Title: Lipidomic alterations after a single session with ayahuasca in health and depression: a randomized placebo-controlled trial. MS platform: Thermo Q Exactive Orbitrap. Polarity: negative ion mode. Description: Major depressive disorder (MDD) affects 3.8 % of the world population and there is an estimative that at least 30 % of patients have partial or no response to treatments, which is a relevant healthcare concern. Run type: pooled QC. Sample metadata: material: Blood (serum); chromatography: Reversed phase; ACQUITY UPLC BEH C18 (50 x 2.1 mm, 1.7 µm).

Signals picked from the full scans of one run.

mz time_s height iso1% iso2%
517.003 380 7.8e4 - -
465.573 380 7.5e4 - -
451.876 380 7.2e4 - -
403.307 381 1.7e5 - -
255.961 381 1.0e5 - -
327.181 381 8.8e4 - -
237.950 381 8.5e4 - -
141.026 381 7.4e4 - -
433.955 382 1.3e5 - -
817.579 382 8.7e4 - -
249.150 382 7.7e4 - -
259.119 382 7.6e4 - -
327.254 382 7.5e4 - -
418.913 382 7.2e4 - -
423.384 383 1.3e5 - -
245.103 383 7.8e4 - -
171.066 383 9.8e4 - -
216.920 384 1.3e5 - -
178.963 384 9.4e4 - -
125.043 384 9.1e4 - -
345.155 384 8.3e4 - -
157.051 384 8.0e4 - -
146.918 384 7.9e4 - -
231.943 384 7.6e4 - -
364.928 385 1.3e5 - -
522.239 386 9.8e4 - -
251.148 386 7.3e4 - -
412.874 386 9.8e4 - -
343.037 386 8.6e4 - -
445.259 386 7.8e4 - -
161.046 386 7.7e4 - -
412.950 387 7.5e4 - -
396.146 387 7.2e4 - -
543.229 388 8.4e4 - -
217.021 388 7.9e4 - -
141.026 388 7.4e4 - -
280.236 388 7.4e4 - -
216.986 388 7.2e4 - -
125.900 391 1.2e5 - -
145.087 391 8.7e4 - -
223.798 391 7.8e4 - -
122.025 391 7.2e4 - -
431.228 391 8.2e4 - -
246.994 393 1.1e5 - -
149.061 394 8.7e4 - -
275.026 394 8.3e4 - -
169.017 394 7.6e4 - -
366.270 394 7.3e4 - -
285.134 394 7.1e4 - -
230.935 394 7.1e4 - -
234.928 394 7.9e4 - -
311.295 395 1.1e5 - -
401.218 395 1.0e5 - -
305.161 395 1.0e5 - -
457.998 395 9.3e4 - -
211.931 395 7.6e4 - -
470.261 396 1.2e5 - -
371.170 396 7.6e4 - -
149.009 396 7.4e4 - -
569.222 396 1.0e5 - -
580.362 396 9.7e4 - -
188.972 396 9.2e4 - -
415.233 396 7.6e4 - -
141.011 397 2.6e5 - -
141.063 397 1.1e5 - -
241.181 397 1.0e5 - -
372.865 397 8.3e4 - -
301.165 398 8.2e4 - -
332.884 398 7.2e4 - -
155.108 400 9.3e4 - -
163.040 400 8.7e4 - -
259.119 400 8.6e4 - -
347.878 401 1.0e5 - -
176.981 401 8.2e4 - -
167.071 401 8.1e4 - -
391.305 401 7.4e4 - -
257.139 402 1.2e5 - -
391.316 402 9.0e4 - -
451.875 402 7.9e4 - -
269.140 402 7.7e4 - -
141.011 403 2.7e5 - -
410.162 403 1.0e5 - -
201.077 403 9.9e4 - -
146.960 404 1.3e5 - -
225.113 404 9.1e4 - -
139.023 404 8.0e4 - -
229.108 405 8.9e4 - -
387.202 405 8.3e4 - -
298.247 405 7.7e4 - -
183.005 405 9.0e4 - -
140.986 405 8.9e4 - -
469.312 405 7.7e4 - -
359.208 405 7.5e4 - -
290.906 406 8.7e4 - -
352.949 406 8.3e4 - -
113.024 406 7.2e4 - -
125.900 407 1.2e5 - -
217.088 407 1.5e5 - -
146.971 407 1.4e5 - -
216.989 407 1.4e5 - -
372.865 407 1.1e5 - -
389.182 407 8.3e4 - -
116.080 407 7.9e4 - -
217.017 408 1.2e5 - -
129.019 408 8.7e4 - -
428.915 408 8.6e4 - -
253.144 408 7.4e4 - -
329.161 409 9.9e4 - -
282.252 409 9.8e4 - -
189.007 409 9.1e4 - -
435.860 409 7.5e4 - -
221.067 409 7.5e4 - -
216.919 410 1.5e5 - -
300.081 410 9.9e4 - -
209.004 410 9.9e4 - -
165.019 410 7.4e4 - -
127.076 410 8.1e4 - -
249.150 411 1.0e5 - -
361.012 411 8.8e4 - -
230.028 412 1.1e5 - -
408.869 412 9.6e4 - -
116.929 412 8.5e4 - -
203.093 412 7.4e4 - -
171.020 413 1.2e5 - -
122.033 413 1.1e5 - -
171.066 413 7.8e4 - -
255.960 413 8.4e4 - -
229.045 414 7.6e4 - -
169.017 415 8.2e4 - -
146.972 416 1.7e5 - -
118.918 416 8.7e4 - -
123.056 416 8.0e4 - -
257.103 416 7.7e4 - -
336.952 416 7.3e4 - -
358.951 416 7.5e4 - -
222.976 416 7.1e4 - -
229.144 417 9.0e4 - -
217.090 418 1.2e5 - -
508.356 418 8.6e4 - -
217.020 418 8.5e4 - -
189.979 418 8.0e4 - -
387.203 418 7.8e4 - -
197.020 418 7.4e4 - -
410.162 418 7.1e4 - -
391.305 418 8.8e4 - -
311.295 418 7.7e4 - -
415.234 418 7.4e4 - -
100.934 418 7.3e4 - -
479.322 419 1.0e5 - -
194.940 421 8.1e4 - -
274.962 421 7.4e4 - -
369.301 421 9.0e4 - -
381.033 421 7.7e4 - -
636.349 422 2.3e5 45 -
146.960 422 1.4e5 - -
173.045 422 9.9e4 - -
140.986 422 8.5e4 - -
430.835 423 1.0e5 - -
178.963 423 9.7e4 - -
358.951 423 8.1e4 - -
125.043 424 8.6e4 - -
243.160 424 9.8e4 - -
233.978 424 9.6e4 - -
169.123 424 7.5e4 - -
555.303 424 7.4e4 - -
428.915 424 7.2e4 - -
140.972 425 1.3e5 - -
391.316 425 8.4e4 - -
253.144 425 8.1e4 - -
431.228 426 8.3e4 - -
127.076 426 7.7e4 - -
591.279 427 1.7e5 - -
393.278 427 1.3e5 - -
513.303 427 1.2e5 - -
569.223 427 1.2e5 - -
157.035 427 9.2e4 - -
142.910 427 7.8e4 - -
188.972 427 7.3e4 - -
531.284 427 7.2e4 - -
246.994 427 9.9e4 - -
270.252 427 9.0e4 - -
406.936 427 8.3e4 - -
311.296 427 7.4e4 - -
188.010 427 7.2e4 - -
227.129 428 9.4e4 - -
345.155 428 7.6e4 - -
217.108 428 7.3e4 - -
572.804 428 7.2e4 - -
136.863 429 9.9e4 - -
424.856 429 7.4e4 - -
539.346 429 1.1e5 - -
407.281 429 8.1e4 - -
510.329 429 7.3e4 - -
508.813 430 7.1e4 - -
451.875 431 9.4e4 - -
127.996 432 1.1e5 - -
396.983 432 9.7e4 - -
194.940 432 7.3e4 - -
146.919 432 7.2e4 - -
568.226 432 1.0e5 - -
223.798 432 8.9e4 - -
255.961 432 8.5e4 - -
140.972 433 1.3e5 - -
276.931 433 1.1e5 - -
176.981 433 1.1e5 - -
283.191 433 9.1e4 - -
241.181 433 9.1e4 - -
230.028 433 8.5e4 - -
169.017 433 8.0e4 - -
225.113 433 7.6e4 - -
259.155 433 7.3e4 - -
357.192 434 1.1e5 - -
331.176 434 9.1e4 - -
140.986 434 8.9e4 - -
301.166 434 8.5e4 - -
129.019 434 8.3e4 - -
157.994 434 7.5e4 - -
381.337 435 8.3e4 - -
211.931 435 7.3e4 - -
141.011 436 2.7e5 - -
216.989 436 1.3e5 - -
389.182 436 9.2e4 - -
282.252 436 7.8e4 - -
146.960 437 1.4e5 - -
298.156 437 9.0e4 - -
249.150 437 7.6e4 - -
469.312 438 8.0e4 - -
387.203 438 8.2e4 - -
218.963 439 8.3e4 - -
311.296 439 7.8e4 - -
217.090 440 1.1e5 - -
331.176 440 7.6e4 - -
391.306 441 8.1e4 - -
229.044 441 7.1e4 - -
132.868 442 2.9e5 - -
412.874 442 9.1e4 - -
147.014 442 8.2e4 - -
116.080 442 7.4e4 - -
391.316 442 7.1e4 - -
216.989 443 1.2e5 - -
614.984 443 8.7e4 - -
301.166 443 7.8e4 - -
239.129 443 1.2e5 - -
173.118 443 1.2e5 - -
356.977 443 9.5e4 - -
118.041 443 8.8e4 - -
139.023 443 8.5e4 - -
233.979 443 7.9e4 - -
347.171 443 7.6e4 - -
216.916 444 9.6e4 - -
117.019 444 8.0e4 - -
253.144 445 8.9e4 - -
593.277 445 7.8e4 - -
512.838 445 7.1e4 - -
125.900 446 9.4e4 - -
435.861 446 8.1e4 - -
217.017 446 1.1e5 - -
129.019 446 8.2e4 - -
274.962 446 7.3e4 - -
168.030 447 9.5e4 - -
163.040 447 7.9e4 - -
209.004 447 7.6e4 - -
445.257 448 8.1e4 - -
361.012 448 7.7e4 - -
298.156 448 7.6e4 - -
145.087 448 7.5e4 - -
513.303 449 1.1e5 - -
381.033 449 8.0e4 - -
352.949 449 1.1e5 - -
176.981 449 9.1e4 - -
159.976 449 9.0e4 - -
659.550 449 8.5e4 - -
213.015 449 8.3e4 - -
241.181 449 8.1e4 - -
420.297 450 1.6e5 - -
173.045 450 1.0e5 - -
201.077 450 1.0e5 - -
100.934 450 9.3e4 - -
375.166 450 8.9e4 - -
255.960 450 8.9e4 - -
354.014 450 8.2e4 - -
369.301 451 8.4e4 - -
188.972 451 7.6e4 - -
412.874 452 7.1e4 - -
229.108 453 9.5e4 - -
218.963 454 8.0e4 - -
325.311 454 7.6e4 - -
157.050 454 9.8e4 - -
479.323 454 9.2e4 - -
216.985 454 8.6e4 - -
554.346 455 9.7e4 - -
116.929 455 7.3e4 - -
146.972 456 1.5e5 - -
141.062 456 1.3e5 - -
217.089 456 1.2e5 - -
334.993 456 9.7e4 - -
118.918 456 9.3e4 - -
423.384 456 7.6e4 - -
413.220 456 7.4e4 - -
555.302 456 7.2e4 - -
147.013 457 7.7e4 - -
287.045 457 7.6e4 - -
406.936 457 7.2e4 - -
345.155 457 7.5e4 - -
230.028 457 7.4e4 - -
532.982 458 7.7e4 - -
445.258 458 7.4e4 - -
231.087 459 9.2e4 - -
211.931 459 8.8e4 - -
476.985 459 7.7e4 - -
290.906 459 7.3e4 - -
405.213 459 7.2e4 - -
140.972 460 1.3e5 - -
131.061 460 9.9e4 - -
259.155 460 8.5e4 - -
410.163 460 8.2e4 - -
603.251 460 7.5e4 - -
327.254 460 7.3e4 - -
256.958 460 7.3e4 - -
146.919 460 7.1e4 - -
187.134 461 1.1e5 - -
141.063 461 1.1e5 - -
459.261 461 7.2e4 - -
233.978 462 1.0e5 - -
141.011 463 2.7e5 - -
372.866 463 1.2e5 - -
257.239 463 7.2e4 - -
572.804 463 8.7e4 - -
229.045 463 7.9e4 - -
221.066 463 7.1e4 - -
112.002 464 1.1e5 - -
435.861 464 8.2e4 - -
364.928 464 7.1e4 - -
142.012 465 9.5e4 - -
371.170 465 7.9e4 - -
283.192 466 9.8e4 - -
445.257 466 7.5e4 - -
301.129 466 7.4e4 - -
512.838 466 7.3e4 - -
276.943 467 1.0e5 - -
237.950 467 7.3e4 - -
227.092 468 8.3e4 - -
376.891 468 7.5e4 - -
375.166 468 7.2e4 - -
318.037 469 1.3e5 - -
259.119 469 8.6e4 - -
290.906 469 8.2e4 - -
403.197 469 8.1e4 - -
271.192 469 7.9e4 - -
249.150 469 7.7e4 - -
396.146 470 1.1e5 - -
375.203 471 9.5e4 - -
118.041 471 9.1e4 - -
275.026 471 1.1e5 - -
597.255 472 1.1e5 - -
201.077 472 9.6e4 - -
285.207 472 9.0e4 - -
445.243 472 8.7e4 - -
149.009 472 8.6e4 - -
313.239 472 8.2e4 - -
465.569 473 1.2e5 - -
173.045 473 1.1e5 - -
225.113 473 9.6e4 - -
378.059 473 8.9e4 - -
269.139 473 8.2e4 - -
137.027 474 3.7e5 - -
375.894 474 1.7e5 - -
202.030 474 1.5e5 - -
441.018 474 7.6e4 - -
287.044 474 7.5e4 - -
625.237 474 1.5e5 - -
234.929 474 9.5e4 - -
171.066 474 8.7e4 - -
434.932 474 8.4e4 - -
401.182 474 8.3e4 - -
475.254 474 7.3e4 - -
146.971 475 1.2e5 - -
407.187 475 1.1e5 - -
415.233 475 1.0e5 - -
563.275 475 9.7e4 - -
185.028 475 8.4e4 - -
347.878 475 8.1e4 - -
461.240 475 7.4e4 - -
452.072 476 1.2e5 - -
116.080 476 9.4e4 - -
440.250 476 7.5e4 - -
471.262 476 7.3e4 - -
517.302 476 7.2e4 - -
246.994 477 1.4e5 - -
568.226 477 1.1e5 - -
209.004 477 1.0e5 - -
302.999 477 9.6e4 - -
343.176 477 9.3e4 - -
381.033 477 8.0e4 - -
215.165 477 7.7e4 - -
116.921 477 7.4e4 - -
418.913 477 1.3e5 - -
327.254 477 1.0e5 - -
153.092 477 9.8e4 - -
229.045 477 7.7e4 - -
